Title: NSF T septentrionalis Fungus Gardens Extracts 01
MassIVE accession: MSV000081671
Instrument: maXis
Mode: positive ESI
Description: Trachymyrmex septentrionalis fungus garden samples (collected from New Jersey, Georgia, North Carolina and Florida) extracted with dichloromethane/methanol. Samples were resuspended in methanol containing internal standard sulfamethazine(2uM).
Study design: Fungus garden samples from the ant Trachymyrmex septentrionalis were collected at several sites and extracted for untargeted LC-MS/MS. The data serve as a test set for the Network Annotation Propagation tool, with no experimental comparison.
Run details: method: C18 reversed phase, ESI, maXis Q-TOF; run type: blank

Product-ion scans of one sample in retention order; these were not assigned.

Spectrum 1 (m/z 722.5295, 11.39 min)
551.327 100
495.269 31
685.433 23
607.395 22
608.401 17
496.277 13
663.446 13
720.625 13
685.495 11
505.343 10
419.284 10
692.635 10
318.289 9
719.695 9

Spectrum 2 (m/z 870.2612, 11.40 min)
357.067 100
355.072 78
356.070 71
237.079 53
358.070 33
300.062 31
301.062 30
359.029 30
361.026 28
239.076 28
238.080 27
360.024 26
431.085 23
299.067 22

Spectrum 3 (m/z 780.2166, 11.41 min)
357.067 100
355.069 77
299.062 66
301.060 65
356.067 58
358.072 41
359.031 33
361.024 29
343.010 27
302.058 26
226.037 26
431.087 26
375.102 22
373.095 21

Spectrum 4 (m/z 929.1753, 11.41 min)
869.222 100
870.223 77
871.230 67
872.218 39
874.224 23
358.073 21
203.130 20
299.058 15
431.081 15
225.062 14
873.224 14
355.066 13
181.043 12
430.085 12

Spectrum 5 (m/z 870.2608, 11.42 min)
357.067 100
355.069 94
356.070 55
299.063 51
358.068 50
237.081 47
359.029 46
301.060 39
238.081 37
361.029 34
360.026 29
373.092 28
225.046 25
300.063 23

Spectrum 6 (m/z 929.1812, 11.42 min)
871.224 100
869.223 78
870.246 58
299.061 56
872.225 34
873.202 31
355.070 26
356.074 24
373.084 23
870.709 22
223.063 21
927.288 20
357.068 18
429.101 15

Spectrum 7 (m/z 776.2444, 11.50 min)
355.072 100
359.030 46
356.066 38
299.061 36
341.021 33
281.045 26
223.063 19
360.032 16
557.452 16
313.277 15
432.103 15
448.136 14
716.581 14
303.010 13

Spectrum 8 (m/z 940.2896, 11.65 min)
355.071 100
429.090 68
356.074 67
371.100 58
238.084 53
299.060 51
237.079 38
373.101 34
372.105 33
357.064 28
311.094 25
267.000 19
415.034 19
300.060 18

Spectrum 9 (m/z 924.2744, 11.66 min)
922.014 100
355.072 47
356.072 35
359.027 34
624.045 29
226.043 28
239.096 27
222.084 24
922.761 24
416.033 23
430.095 23
623.045 20
429.087 20
240.096 17

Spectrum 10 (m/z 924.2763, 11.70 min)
922.009 100
355.068 47
429.089 23
356.068 21
357.064 19
361.026 19
297.082 17
226.034 14
921.726 14
489.052 14
922.757 12
562.455 11
430.087 11
353.155 10

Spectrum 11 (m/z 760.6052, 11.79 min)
673.534 100
760.605 56
674.537 27
686.574 15
498.369 15
486.819 14
500.389 14
211.056 13
675.562 12
676.545 12
311.183 12
709.499 11
687.564 11
232.160 10

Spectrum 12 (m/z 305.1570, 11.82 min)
305.157 100
303.171 16
179.132 15
228.200 12
259.118 11
259.148 10

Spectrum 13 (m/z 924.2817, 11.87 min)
922.010 100
355.070 78
356.069 44
299.065 43
359.024 31
360.027 28
429.087 19
371.101 18
373.081 18
431.086 17
341.023 15
237.077 15
920.754 13
357.066 13

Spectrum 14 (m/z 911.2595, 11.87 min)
239.097 100
355.073 82
431.087 80
356.069 69
429.092 68
357.065 64
360.031 59
416.036 53
299.061 49
300.063 46
430.092 42
221.084 41
301.060 41
361.025 39

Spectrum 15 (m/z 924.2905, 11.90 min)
922.010 100
355.068 78
359.027 45
299.060 37
357.063 36
430.087 34
921.757 33
342.025 24
239.091 22
360.043 22
341.025 19
356.085 19
415.026 17
374.085 17

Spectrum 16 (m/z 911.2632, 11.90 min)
359.027 100
355.074 61
299.067 45
431.088 44
357.069 34
239.092 32
342.028 32
356.073 32
429.088 32
415.038 29
430.089 29
225.041 28
362.039 21
283.044 18

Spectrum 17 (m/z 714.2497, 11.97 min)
237.081 100
238.081 41
311.099 15
445.144 12
581.040 10
236.144 9
655.538 9
223.064 9
317.219 9
415.046 9
472.369 8
225.042 8
590.526 8
646.453 8

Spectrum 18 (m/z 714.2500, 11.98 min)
237.079 100
238.080 12
311.100 12
239.079 5
355.062 5
217.106 5
223.069 5
222.052 4
529.294 4
630.034 4
386.127 4
221.084 3
312.103 3
639.568 3

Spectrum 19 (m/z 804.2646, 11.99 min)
237.080 100
238.082 23
239.084 16
311.097 13
355.070 12
223.062 7
255.090 5
760.545 5
312.102 4
430.104 4
747.520 4
691.550 4
221.085 4
321.293 4

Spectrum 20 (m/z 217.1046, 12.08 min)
217.106 100
175.109 20
199.101 15
200.113 15
174.102 15
177.090 13
189.072 13
215.145 11
199.125 10
174.073 5

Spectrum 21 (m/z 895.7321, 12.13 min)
895.743 100
226.953 61
216.924 42
420.885 42
352.902 36
616.814 28
893.712 27
887.837 19
431.901 19
351.808 19
683.803 19
372.259 18
283.023 18
538.076 17

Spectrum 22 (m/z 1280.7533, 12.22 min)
682.634 100
683.635 61
684.661 11
1152.660 9
1200.007 8
980.437 8
698.660 7
891.674 7
967.356 6
696.673 6
664.698 6
697.649 6
1259.285 6
948.882 6

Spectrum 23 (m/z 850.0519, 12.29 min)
808.005 100
808.996 28
471.331 11
531.170 11
569.146 10
587.795 10
717.127 10
629.691 9
613.272 9
683.534 9
580.549 9
787.644 9
702.312 8
172.875 8

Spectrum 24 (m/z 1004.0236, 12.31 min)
943.986 100
232.932 35
712.233 25
944.975 22
877.037 22
330.987 20
698.366 20
921.422 20
858.731 19
761.912 17
230.888 16
343.813 16
684.569 16
800.141 15

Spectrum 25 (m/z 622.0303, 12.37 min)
622.028 100
539.998 21
558.027 16
614.124 12
206.918 12
358.858 11
446.262 11
231.892 10
239.094 10
443.716 10
248.999 10
544.690 9
338.846 9
477.693 8

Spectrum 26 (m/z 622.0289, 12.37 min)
622.026 100
541.007 10
462.700 10
393.965 9
490.943 9
540.001 9
601.630 8
548.683 7
430.743 7
383.692 7
456.390 7
558.023 7
470.904 7
477.036 6

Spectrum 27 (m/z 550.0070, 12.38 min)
361.939 100
432.449 92
516.206 76
186.978 74
417.755 74
328.908 72
384.461 72
438.352 71
319.931 70
404.906 70
322.275 69
474.693 68
168.942 67
214.926 66

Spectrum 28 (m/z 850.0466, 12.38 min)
808.006 100
809.012 23
304.914 17
596.233 17
674.776 16
724.626 14
254.931 14
736.349 14
671.004 13
578.100 13
219.053 13
291.025 13
638.954 12
807.030 12

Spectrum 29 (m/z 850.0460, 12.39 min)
807.998 100
809.002 28
834.012 21
652.777 16
655.806 16
667.629 14
321.214 13
573.197 13
272.012 12
706.632 11
733.267 10
585.725 10
345.939 9
746.850 9

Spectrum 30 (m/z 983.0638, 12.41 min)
922.017 100
923.035 32
533.094 14
464.346 14
188.915 10
280.891 9
220.004 9
752.589 9
790.508 9
248.901 8
846.438 8
488.741 7
792.431 7
299.156 7

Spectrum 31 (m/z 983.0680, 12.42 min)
922.008 100
923.013 22
248.901 12
828.718 8
299.903 8
789.301 8
308.917 7
789.098 7
817.610 7
815.452 7
785.169 7
205.034 6
788.700 6
980.032 6

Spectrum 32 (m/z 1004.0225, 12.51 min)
943.991 100
944.986 31
922.996 14
640.821 13
741.887 13
768.322 12
945.919 12
739.587 11
946.013 11
253.156 11
666.223 11
685.158 10
877.625 10
449.896 10

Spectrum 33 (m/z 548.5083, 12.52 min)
262.960 100
210.968 95
375.402 92
318.967 87
402.765 83
494.727 77
305.890 75
333.044 71
402.872 69
337.114 66
444.270 63
397.869 62
310.910 61
436.840 60

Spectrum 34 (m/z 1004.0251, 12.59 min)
943.990 100
945.004 27
402.873 16
689.748 15
413.834 14
921.988 14
729.323 13
739.851 12
618.736 10
780.801 10
908.557 10
489.976 10
826.606 9
762.720 9

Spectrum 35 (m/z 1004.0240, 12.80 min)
943.993 100
944.998 19
506.856 15
476.378 15
524.739 14
495.476 14
535.033 14
823.596 12
675.777 12
992.094 11
656.755 11
799.797 10
833.738 10
673.700 10

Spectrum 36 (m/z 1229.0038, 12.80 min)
834.281 100
308.270 76
1039.128 63
443.298 55
1097.002 51
769.555 50
264.934 47
740.585 47
794.706 43
975.785 37
712.704 32
721.269 28
1188.078 28
807.990 27

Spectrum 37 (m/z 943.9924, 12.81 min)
943.990 100
698.625 12
562.908 8
452.449 8
244.050 7
637.269 7
592.806 7
636.721 6
855.890 6
442.969 6
598.823 6
838.905 6
780.203 5
872.002 5

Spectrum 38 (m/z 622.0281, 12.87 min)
622.024 100
415.969 12
362.740 11
443.856 10
540.026 9
500.407 9
413.968 8
477.989 8
326.932 8
360.997 7
374.078 7
543.994 7
355.965 7
453.998 7

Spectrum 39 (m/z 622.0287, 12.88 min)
622.033 100
477.990 19
540.005 15
407.829 11
289.939 10
413.460 10
454.014 9
417.977 9
379.150 8
455.984 7
558.009 7
280.908 7
526.819 7
290.919 7

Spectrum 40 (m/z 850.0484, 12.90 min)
808.000 100
809.007 13
426.005 10
556.901 10
693.989 10
538.805 10
810.014 10
763.667 9
659.984 9
474.893 8
528.036 8
513.112 8
600.753 7
590.372 7

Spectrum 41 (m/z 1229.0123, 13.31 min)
1229.012 100
319.035 10
975.461 9
987.604 8
823.030 7
1126.658 7
334.993 5

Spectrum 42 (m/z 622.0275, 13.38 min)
622.030 100
413.966 11
397.038 11
394.080 9
274.933 9
393.972 8
478.012 7
540.019 7
403.903 7
453.978 7
441.128 6
480.671 6
360.915 5
416.943 5

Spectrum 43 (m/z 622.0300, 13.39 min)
622.030 100
540.001 15
477.991 9
319.037 7
393.977 7
338.890 7
465.207 6
556.069 6
208.964 6
405.401 6
351.970 6
394.435 6
448.996 6
521.193 5

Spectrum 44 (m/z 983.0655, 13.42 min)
922.007 100
923.015 23
367.841 12
731.790 10
924.003 10
781.624 9
883.899 9
664.652 7
683.113 7
874.989 7
464.905 7
723.639 6
728.743 6
854.559 6

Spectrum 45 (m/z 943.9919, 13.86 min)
943.993 100
721.883 12
335.288 10
725.280 9
247.104 9
679.569 9
788.152 7
499.887 7
784.712 6
567.965 6
782.941 6
832.610 6
752.628 5
749.778 5

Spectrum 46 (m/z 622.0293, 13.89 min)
622.027 100
540.010 16
337.108 9
442.784 8
436.812 8
288.983 7
546.939 6
415.976 5
346.191 5
353.803 5
362.891 5
394.846 5
429.703 5
585.827 5

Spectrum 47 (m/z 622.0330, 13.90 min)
540.001 100
349.866 33
416.963 32
366.899 29
556.860 27
558.034 26
522.975 25
450.177 24
288.943 23
357.957 22
404.968 21
426.922 20
464.868 19
522.855 19

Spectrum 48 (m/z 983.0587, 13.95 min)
922.005 100
943.991 13
923.008 12
924.036 12
652.966 8
676.811 7
886.586 7
603.130 6
756.488 6
702.629 6
925.011 5
824.710 5
756.898 3
